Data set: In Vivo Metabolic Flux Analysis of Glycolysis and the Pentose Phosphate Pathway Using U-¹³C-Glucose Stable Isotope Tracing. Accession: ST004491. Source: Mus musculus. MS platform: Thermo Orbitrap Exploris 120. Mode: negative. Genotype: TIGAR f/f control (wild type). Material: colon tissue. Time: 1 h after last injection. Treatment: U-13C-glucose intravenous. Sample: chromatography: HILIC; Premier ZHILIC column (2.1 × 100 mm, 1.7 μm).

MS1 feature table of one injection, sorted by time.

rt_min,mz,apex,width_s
5.24,301.065,5.3e5,4
5.24,135.040,4.0e5,2
5.24,228.945,2.2e5,6
5.24,303.024,2.2e5,3
5.24,323.047,1.8e5,3
5.24,231.955,3.7e5,3
5.24,289.057,3.3e5,3
5.24,283.130,2.8e5,3
5.24,331.014,2.2e5,3
5.24,90.047,2.1e5,2
5.24,247.971,1.8e5,6
5.24,101.934,1.8e5,3
5.25,288.053,7.7e5,3
5.25,309.032,2.8e5,3
5.25,346.987,2.1e5,3
5.25,135.895,1.7e5,12
5.25,265.083,5.7e5,2
5.26,134.895,1.2e6,5
5.26,636.199,2.2e5,3
5.26,136.892,3.8e5,8
5.26,236.953,2.8e5,12
5.26,217.008,2.4e5,4
5.26,243.062,2.3e5,2
5.27,99.009,1.9e5,2
5.27,236.015,2.6e5,5
5.27,154.012,2.1e5,5
5.29,195.906,9.3e5,8
5.29,334.126,4.2e5,4
5.29,87.009,4.2e5,4
5.29,192.911,3.5e5,8
5.29,200.056,1.7e5,10
5.29,224.023,1.0e6,2
5.29,124.007,7.5e5,2
5.30,176.895,3.1e5,6
5.30,174.041,2.6e5,1
5.30,478.048,2.8e5,3
5.30,99.009,1.7e5,1
5.31,422.954,1.2e6,2
5.31,647.064,9.2e5,2
5.31,345.010,8.6e5,3
5.31,287.982,3.4e5,2
5.31,442.987,3.3e5,3
5.31,170.046,2.9e5,2
5.31,401.006,2.6e5,2
5.31,193.035,1.9e5,6
5.31,685.021,1.7e5,2
5.31,112.052,6.4e5,1
5.31,253.050,5.8e5,2
5.31,669.047,4.2e5,2
5.31,427.014,4.0e5,2
5.31,360.984,3.5e5,3
5.31,382.995,1.8e5,2
5.31,99.009,1.8e5,1
5.32,175.044,1.1e6,1
5.32,134.895,1.1e6,2
5.32,117.929,4.1e5,10
5.32,333.059,2.6e5,2
5.33,112.052,6.5e5,6
5.33,239.034,2.2e5,3
5.34,134.895,9.8e5,2
5.34,115.004,1.2e6,3
5.34,273.966,1.2e6,2
5.34,177.051,3.1e5,2
5.35,156.030,1.1e6,2
5.35,112.040,2.9e5,2
5.35,160.061,3.6e5,1
5.35,278.026,1.9e5,2
5.35,259.018,1.7e5,2
5.35,114.934,2.1e5,12
5.37,160.062,6.2e5,2
5.37,182.043,3.0e5,2
5.37,168.989,2.6e5,4
5.37,382.100,4.2e5,2
5.38,192.911,3.1e5,3
5.38,87.009,2.7e5,2
5.38,272.883,9.5e5,4
5.38,195.906,8.8e5,2
5.38,154.062,2.2e5,6
5.38,232.925,1.8e5,3
5.39,154.947,5.1e5,3
5.39,323.146,2.7e5,3
5.39,196.994,1.9e5,4
5.39,172.958,3.6e5,5
5.39,201.026,3.1e5,22
5.39,273.883,2.0e5,12
5.39,133.014,1.2e6,2
5.39,141.017,8.9e5,11
5.39,166.984,1.7e5,8
5.40,171.006,4.1e5,1
5.40,176.895,2.6e5,2
5.40,101.024,6.0e5,1
5.40,333.059,2.6e5,2
5.41,195.906,9.6e5,1
5.41,480.184,1.9e5,2
5.41,337.078,3.0e5,2
5.41,145.014,3.0e5,2
5.41,176.895,2.8e5,1
5.42,274.991,1.9e5,2
5.42,73.029,1.3e6,1
5.42,212.963,6.9e5,2
5.42,580.046,6.2e5,2
5.42,87.009,5.4e5,9
5.42,112.012,4.1e5,11
5.42,248.984,2.6e5,2
5.42,230.973,2.2e5,2
5.42,294.994,2.0e5,2
5.42,304.115,1.7e5,3
5.43,258.038,1.4e6,2
5.43,402.987,4.8e5,2
5.43,363.033,4.3e5,2
5.43,365.002,4.2e5,2
5.43,752.060,3.1e5,2
5.43,596.020,2.2e5,2
5.43,346.030,1.3e6,2
5.43,366.966,1.2e6,2
5.43,268.937,1.0e6,2
5.43,234.911,5.5e5,2
5.43,351.919,3.6e5,2
5.43,423.008,3.6e5,2
5.43,369.976,3.4e5,2
5.43,563.081,2.8e5,2
5.43,250.973,2.4e5,2
5.43,424.971,2.4e5,2
5.43,404.036,2.2e5,2
5.43,390.036,2.0e5,4
5.43,303.049,1.9e5,1
5.43,179.884,1.9e5,3
5.43,384.977,1.8e5,1
5.43,795.198,1.7e5,2
5.44,391.033,7.5e5,4
5.44,197.895,6.1e5,4
5.44,179.056,6.0e5,10
5.44,209.030,4.5e5,4
5.44,459.031,3.4e5,2
5.44,562.077,2.3e5,2
5.44,803.080,2.2e5,2
5.44,858.075,1.8e5,2
5.44,312.888,1.7e5,1
5.44,178.884,1.4e6,4
5.44,211.001,1.2e6,2
5.44,409.043,6.5e5,4
5.44,644.030,5.2e5,3
5.44,800.070,4.5e5,2
5.44,216.945,4.3e5,2
5.44,265.148,4.0e5,5
5.44,684.051,3.9e5,2
5.44,96.960,3.8e5,3
5.44,134.047,3.7e5,13
5.44,194.900,3.2e5,4
5.44,406.914,2.7e5,2
5.44,400.971,2.5e5,2
5.44,311.015,2.2e5,1
5.44,298.024,2.0e5,4
5.44,738.117,2.0e5,1
5.44,298.130,1.9e5,5
5.44,198.893,1.8e5,2
5.44,408.047,1.8e5,4
5.44,210.911,1.7e5,4
5.44,341.004,1.2e6,3
5.44,99.009,1.0e6,2
5.44,705.999,1.0e6,2
5.44,74.033,9.3e5,2
5.44,112.052,7.4e5,4
5.44,119.026,7.3e5,2
5.44,631.066,4.6e5,3
5.44,210.008,4.4e5,2
5.44,202.969,3.9e5,2
5.44,85.004,3.6e5,10
5.44,302.534,2.8e5,2
5.44,709.009,2.7e5,2
5.44,647.040,2.1e5,1
5.44,75.036,2.1e5,2
5.44,120.032,2.1e5,9
5.44,634.076,1.7e5,3
5.45,628.056,1.3e6,3
5.45,203.087,1.1e6,3
5.45,201.071,6.2e5,2
5.45,364.950,4.6e5,2
5.45,100.012,2.1e5,2
5.45,519.054,1.0e6,2
5.45,152.002,9.9e5,1
5.45,179.892,9.0e5,2
5.45,577.059,6.1e5,2
5.45,399.010,5.4e5,3
5.45,402.995,2.4e5,2
5.45,216.985,2.0e5,2
5.45,599.041,1.8e5,2
5.45,522.064,1.8e5,3
5.46,195.992,1.1e6,1
5.46,954.121,6.1e5,2
5.46,344.014,5.9e5,3
5.46,192.900,5.5e5,2
5.46,976.103,3.2e5,2
5.46,957.131,2.6e5,2
5.46,250.905,2.2e5,2
5.46,906.112,2.1e5,2
5.46,402.020,1.9e5,2
5.46,232.895,1.9e5,3
5.46,172.001,1.3e6,2
5.46,242.034,5.7e5,2
5.46,380.945,5.6e5,2
5.46,398.955,4.6e5,2
5.46,350.050,3.7e5,2
5.46,1043.134,3.0e5,2
5.46,560.081,2.2e5,2
5.46,351.053,1.7e5,2
5.47,314.019,1.2e6,2
5.47,341.999,1.1e6,2
5.47,165.040,8.3e5,4
5.47,269.916,8.2e5,3
5.47,228.958,4.6e5,2
5.47,248.957,4.4e5,2
5.47,197.903,3.2e5,3
5.47,361.018,3.1e5,2
5.47,383.955,3.0e5,2
5.47,272.926,2.4e5,3
5.47,220.895,2.3e5,3
5.47,349.903,2.2e5,3
5.47,193.903,2.2e5,2
5.47,181.900,2.1e5,2
5.47,194.030,1.9e5,3
5.47,401.966,1.9e5,2
5.47,544.039,1.7e5,1
5.47,179.892,8.8e5,2
5.47,520.047,5.8e5,2
5.47,266.922,4.6e5,3
5.47,733.044,4.1e5,2
5.47,348.037,3.4e5,2
5.47,164.905,1.9e5,4
5.47,74.025,1.8e5,5
5.48,717.069,9.2e5,2
5.48,384.996,7.0e5,3
5.48,539.020,3.7e5,2
5.48,470.047,3.5e5,2
5.48,451.025,3.1e5,3
5.48,788.090,2.9e5,3
5.48,739.051,2.5e5,2
5.48,473.057,2.1e5,1
5.48,524.942,1.9e5,2
5.48,369.022,1.5e6,3
5.48,399.974,5.9e5,2
5.48,230.960,5.5e5,2
5.48,113.024,3.9e5,2
5.48,174.947,3.6e5,3
5.48,136.007,3.2e5,2
5.48,176.895,2.5e5,4
5.48,216.854,2.4e5,2
5.48,113.015,1.7e5,4
5.49,300.049,1.4e6,3
5.49,173.009,3.6e5,10
5.49,174.041,3.4e5,1
5.49,648.096,2.1e5,2
5.49,306.069,1.9e5,3
5.49,752.132,2.9e5,3
5.49,132.030,2.8e5,3
5.49,303.059,2.7e5,2
5.49,466.999,2.6e5,3
5.49,481.050,5.7e5,2
5.49,128.035,3.6e5,4
5.49,239.962,2.7e5,2
5.49,274.104,2.5e5,2
5.50,112.052,6.4e5,2
5.51,172.955,6.6e5,1
5.51,577.044,2.2e5,3
5.51,555.062,1.9e5,3
5.51,192.023,7.8e5,1
5.51,184.955,3.0e5,3
5.51,363.038,1.9e5,2
5.52,172.955,1.1e6,2
5.52,423.022,6.8e5,2
5.52,144.923,4.4e5,2
5.52,100.934,4.0e5,3
5.52,437.034,2.3e5,2
5.52,337.056,2.1e5,3
5.52,422.026,1.8e5,2
5.53,89.024,1.3e6,6
5.53,228.997,6.4e5,4
5.53,328.937,5.8e5,3
5.53,101.024,4.0e5,4
5.53,459.001,2.5e5,2
5.53,200.950,2.5e5,2
5.53,88.040,2.4e5,2
5.53,437.019,1.9e5,2
5.53,474.975,1.7e5,2
5.53,157.012,3.6e5,4
5.53,429.058,2.3e5,2
5.53,496.956,1.9e5,3
5.54,112.052,6.2e5,2
5.55,115.004,9.3e5,3
5.55,154.947,3.4e5,5
5.55,160.025,2.9e5,2
5.55,563.063,2.0e5,2
5.56,415.062,2.2e5,2
5.56,85.029,8.5e5,1
5.56,217.003,8.1e5,22
5.56,432.984,5.3e5,2
5.57,246.955,2.7e5,2
5.57,172.958,2.1e5,7
5.57,134.895,8.7e5,3
5.58,117.929,4.3e5,8
5.58,88.040,2.8e5,20
5.58,115.004,9.3e5,1
5.58,272.883,6.7e5,4
5.58,141.017,6.6e5,5
5.58,249.048,4.3e5,3
5.58,87.009,3.9e5,2
5.58,246.038,3.7e5,3
5.58,192.911,3.5e5,4
5.58,154.947,3.3e5,2
5.58,245.035,2.7e5,2
5.58,325.031,2.2e5,2
5.58,114.934,1.9e5,7
5.58,273.883,1.7e5,3
5.58,195.906,9.2e5,4
5.58,176.895,3.1e5,4
5.59,229.083,2.9e5,2
5.59,172.955,7.1e5,1
5.59,193.026,6.6e5,12
5.59,173.009,4.1e5,2
5.59,282.029,3.2e5,2
5.59,194.030,2.1e5,1
5.59,216.854,1.9e5,1
5.60,178.884,1.5e6,2
5.60,342.953,1.1e6,1
5.60,274.872,7.7e5,1
5.60,144.923,4.2e5,1
5.60,100.934,3.5e5,1
5.60,362.986,3.1e5,2
5.60,607.059,1.8e5,1
5.60,200.950,1.8e5,1
5.60,74.025,1.7e5,13
5.60,216.928,1.5e6,1
5.60,207.015,1.4e6,2
5.60,328.937,8.1e5,1
5.60,198.918,7.5e5,1
5.60,422.026,6.2e5,1
5.60,296.820,5.3e5,1
5.60,254.913,3.6e5,6
5.60,434.864,3.4e5,2
5.60,336.888,3.4e5,1
5.60,328.035,3.2e5,1
5.60,479.949,2.9e5,1
5.60,540.054,2.7e5,1
5.60,425.038,2.5e5,1
5.60,352.861,2.4e5,1
5.60,460.963,2.2e5,1
5.60,407.027,1.9e5,1
5.60,705.036,1.8e5,2
5.61,341.004,7.4e5,2
5.61,232.902,5.0e5,3
5.61,179.884,4.4e5,6
5.61,538.047,3.2e5,2
5.61,547.121,3.1e5,3
5.61,450.838,3.0e5,1
5.61,312.977,2.5e5,2
5.61,412.870,2.2e5,3
5.61,803.013,2.1e5,2
5.61,548.815,1.8e5,1
5.61,532.841,1.8e5,2
5.61,240.993,1.7e5,1
5.61,314.905,1.4e6,2
5.61,487.100,1.1e6,3
5.61,152.986,9.5e5,2
5.61,330.879,6.5e5,2
5.61,462.927,5.0e5,1
5.61,412.882,4.4e5,2
5.61,781.031,4.2e5,2
5.61,105.019,3.9e5,2
5.61,202.969,3.5e5,6
5.61,428.856,2.7e5,2
5.61,534.805,2.5e5,2
5.61,428.847,2.2e5,2
5.61,293.179,2.0e5,6
5.62,390.900,1.1e6,2
5.62,436.828,5.3e5,2
5.62,260.939,5.1e5,2
5.62,265.148,4.8e5,6
5.62,879.008,3.0e5,2
5.62,252.921,2.5e5,1
5.62,452.802,2.2e5,2
5.62,180.883,1.7e5,4
5.62,229.012,1.6e6,3
5.62,683.054,7.6e5,2
5.62,298.858,5.2e5,2
5.62,488.877,4.9e5,2
5.62,610.800,4.2e5,2
5.62,398.886,3.5e5,2
5.62,554.779,2.1e5,2
5.62,634.745,2.1e5,1
5.62,732.722,2.1e5,2
5.62,586.854,2.0e5,2
5.63,236.903,1.2e6,4
5.63,98.974,5.4e5,3
5.63,326.989,2.9e5,2
5.63,448.911,2.8e5,2
5.63,232.022,1.8e5,2
5.63,652.756,1.7e5,2
5.63,418.883,1.7e5,3
5.63,498.849,1.7e5,2
5.63,174.947,4.9e5,5
